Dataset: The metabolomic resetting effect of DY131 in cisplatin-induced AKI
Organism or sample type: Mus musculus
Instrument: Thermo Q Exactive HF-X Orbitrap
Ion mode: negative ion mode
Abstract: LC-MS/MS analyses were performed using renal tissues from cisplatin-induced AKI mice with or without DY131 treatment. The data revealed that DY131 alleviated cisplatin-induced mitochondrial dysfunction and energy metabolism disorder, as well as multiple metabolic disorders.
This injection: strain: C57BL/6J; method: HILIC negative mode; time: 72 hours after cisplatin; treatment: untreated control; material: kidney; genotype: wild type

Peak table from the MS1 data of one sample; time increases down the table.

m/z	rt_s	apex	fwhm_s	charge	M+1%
228.991	138	4.6e4	12	-	-
160.024	138	4.0e4	19	-	-
250.056	138	3.5e4	6	-	-
100.003	139	6.0e4	6	-	-
278.052	140	1.7e5	14	-	-
265.056	140	1.2e5	15	-	-
743.543	140	6.6e4	22	-	-
169.011	140	4.2e4	15	-	-
744.551	141	5.6e4	21	-	-
193.008	141	4.1e4	43	-	-
130.013	141	9.8e4	52	-	-
470.855	142	1.0e5	16	-	-
275.052	142	7.2e4	14	-	-
275.960	142	5.9e4	10	-	-
606.410	142	4.9e4	10	-	-
227.201	142	3.4e4	10	-	-
742.538	143	1.8e5	29	-	-
161.045	143	1.0e5	91	-	-
791.565	143	8.4e4	15	-	-
741.525	143	8.3e4	28	-	-
127.014	143	6.5e4	31	-	-
191.978	143	5.8e4	12	-	-
187.097	143	5.1e4	26	-	-
109.941	143	4.5e4	6	-	-
93.008	143	4.2e4	10	-	-
226.012	144	1.2e5	36	-	-
472.852	144	9.3e4	15	-	-
121.991	144	6.9e4	18	-	-
283.083	144	6.4e4	41	-	-
715.512	144	5.8e4	35	-	-
474.850	144	4.6e4	13	-	-
219.175	144	2.2e4	15	-	-
112.050	145	1.8e5	9	-	-
138.969	145	6.8e4	17	-	-
324.077	145	5.2e4	20	-	-
103.980	145	4.5e4	15	-	-
174.011	145	4.1e4	16	-	-
244.997	145	2.3e4	17	-	-
186.076	145	2.0e4	7	-	-
790.562	146	1.3e5	15	-	-
